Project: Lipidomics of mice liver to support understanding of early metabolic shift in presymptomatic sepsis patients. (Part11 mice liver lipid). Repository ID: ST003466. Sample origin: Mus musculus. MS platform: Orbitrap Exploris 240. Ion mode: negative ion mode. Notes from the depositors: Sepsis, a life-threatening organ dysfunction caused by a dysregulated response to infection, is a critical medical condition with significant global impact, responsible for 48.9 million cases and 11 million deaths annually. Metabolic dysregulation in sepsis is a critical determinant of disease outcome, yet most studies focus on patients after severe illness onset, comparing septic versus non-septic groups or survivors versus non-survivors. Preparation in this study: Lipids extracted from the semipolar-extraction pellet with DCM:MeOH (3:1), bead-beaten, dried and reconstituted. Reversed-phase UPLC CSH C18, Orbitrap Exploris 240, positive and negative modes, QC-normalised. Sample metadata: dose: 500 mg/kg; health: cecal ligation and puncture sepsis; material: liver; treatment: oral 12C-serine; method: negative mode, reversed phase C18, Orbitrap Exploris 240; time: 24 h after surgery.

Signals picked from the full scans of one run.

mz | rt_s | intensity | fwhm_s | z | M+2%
956.456 | 623 | 9.4e4 | 19 | - | -
1050.448 | 623 | 8.4e4 | 5 | - | -
1162.430 | 624 | 1.4e5 | 20 | - | -
987.481 | 624 | 7.3e4 | 4 | - | -
1088.127 | 624 | 6.7e4 | 7 | - | -
1094.442 | 625 | 2.5e5 | 19 | 1 | -
1085.128 | 625 | 1.6e5 | 8 | 1 | 75
922.462 | 625 | 1.1e5 | 12 | 1 | -
965.197 | 625 | 9.9e4 | 10 | 1 | 80
461.116 | 625 | 7.9e4 | 14 | - | -
1078.464 | 625 | 7.1e4 | 9 | 1 | -
817.157 | 625 | 1.4e5 | 8 | - | -
818.159 | 625 | 1.2e5 | 12 | 1 | -
908.207 | 625 | 9.8e4 | 7 | 1 | 56
907.208 | 625 | 9.1e4 | 7 | - | -
1058.474 | 625 | 8.8e4 | 5 | - | -
789.612 | 625 | 8.2e4 | 8 | - | -
227.495 | 625 | 6.7e4 | 6 | - | -
1032.409 | 625 | 6.5e4 | 15 | - | -
886.484 | 626 | 3.7e5 | 16 | - | -
1010.477 | 626 | 1.6e5 | 16 | 1 | 44
830.541 | 626 | 1.4e5 | 14 | - | -
894.486 | 626 | 9.2e4 | 16 | - | -
892.606 | 626 | 9.1e4 | 10 | - | -
865.509 | 626 | 3.9e5 | 14 | - | -
1046.239 | 626 | 2.9e5 | 12 | - | -
978.496 | 626 | 2.6e5 | 12 | 1 | -
767.634 | 626 | 2.4e5 | 12 | - | -
918.487 | 626 | 2.3e5 | 17 | 1 | -
948.508 | 626 | 2.1e5 | 16 | 1 | -
766.657 | 626 | 2.1e5 | 11 | - | -
915.474 | 626 | 1.3e5 | 13 | - | -
921.467 | 626 | 1.1e5 | 8 | - | -
1064.489 | 626 | 9.6e4 | 18 | - | -
1048.237 | 626 | 9.0e4 | 9 | - | -
926.500 | 626 | 8.5e4 | 11 | - | -
835.477 | 626 | 7.9e4 | 12 | - | -
593.123 | 626 | 6.5e4 | 7 | - | -
309.174 | 626 | 6.4e4 | 6 | - | -
315.075 | 627 | 3.9e5 | 8 | 1 | -
966.492 | 627 | 2.2e5 | 16 | 1 | -
203.074 | 627 | 1.4e5 | 10 | - | -
766.395 | 627 | 1.0e5 | 8 | - | -
840.470 | 627 | 8.1e4 | 17 | - | -
889.468 | 627 | 8.0e4 | 9 | - | -
829.535 | 628 | 2.2e5 | 13 | - | -
852.513 | 628 | 1.9e5 | 16 | - | -
866.462 | 628 | 1.6e5 | 8 | - | -
1016.493 | 628 | 9.1e4 | 18 | - | -
1096.448 | 628 | 8.7e4 | 18 | - | -
225.025 | 628 | 2.7e5 | 8 | - | -
421.226 | 628 | 2.5e5 | 16 | 1 | -
912.470 | 628 | 2.3e5 | 13 | 1 | 95
343.995 | 628 | 2.2e5 | 15 | - | -
942.565 | 628 | 1.5e5 | 12 | 1 | -
920.464 | 628 | 1.3e5 | 11 | - | -
727.107 | 628 | 8.5e4 | 7 | - | -
924.457 | 628 | 8.3e4 | 14 | - | -
1109.108 | 628 | 8.2e4 | 18 | - | -
1023.451 | 628 | 7.1e4 | 9 | - | -
227.494 | 628 | 6.5e4 | 8 | - | -
203.087 | 629 | 3.4e5 | 10 | - | -
1020.221 | 629 | 3.1e5 | 11 | 1 | 31
224.027 | 629 | 3.0e5 | 8 | 1 | -
1106.110 | 629 | 2.6e5 | 15 | 1 | -
1052.250 | 629 | 2.4e5 | 12 | 1 | 53
904.520 | 629 | 2.0e5 | 15 | - | -
866.511 | 629 | 1.4e5 | 12 | - | -
957.465 | 629 | 1.3e5 | 15 | - | -
277.184 | 629 | 1.2e5 | 16 | - | -
997.504 | 629 | 1.1e5 | 13 | - | -
888.470 | 629 | 1.0e5 | 16 | - | -
984.457 | 629 | 8.6e4 | 13 | - | -
265.148 | 629 | 8.2e4 | 16 | - | -
344.135 | 629 | 8.0e4 | 16 | - | -
291.200 | 629 | 7.5e4 | 14 | - | -
929.377 | 629 | 7.4e4 | 4 | - | -
305.216 | 629 | 6.5e4 | 7 | - | -
297.047 | 630 | 4.0e5 | 9 | 1 | 21
1094.241 | 630 | 4.0e5 | 14 | - | -
1126.170 | 630 | 3.8e5 | 11 | - | -
491.359 | 630 | 3.2e5 | 14 | - | -
241.056 | 630 | 2.7e5 | 8 | - | -
826.495 | 630 | 2.7e5 | 17 | 1 | -
901.524 | 630 | 2.6e5 | 12 | - | -
1051.249 | 630 | 1.8e5 | 13 | - | -
1104.112 | 630 | 1.7e5 | 19 | - | -
1047.240 | 630 | 1.6e5 | 10 | - | -
930.520 | 630 | 1.4e5 | 12 | - | -
916.469 | 630 | 1.0e5 | 12 | 1 | -
1058.474 | 630 | 8.6e4 | 7 | - | -
835.581 | 630 | 7.8e4 | 10 | - | -
240.059 | 630 | 3.3e5 | 9 | - | -
980.457 | 630 | 2.2e5 | 17 | 1 | 52
953.471 | 630 | 2.0e5 | 11 | - | -
201.071 | 630 | 1.5e5 | 11 | - | -
948.456 | 630 | 1.4e5 | 16 | - | -
1049.452 | 630 | 1.1e5 | 18 | - | -
1110.105 | 630 | 6.4e4 | 10 | - | -
810.526 | 631 | 7.6e4 | 18 | - | -
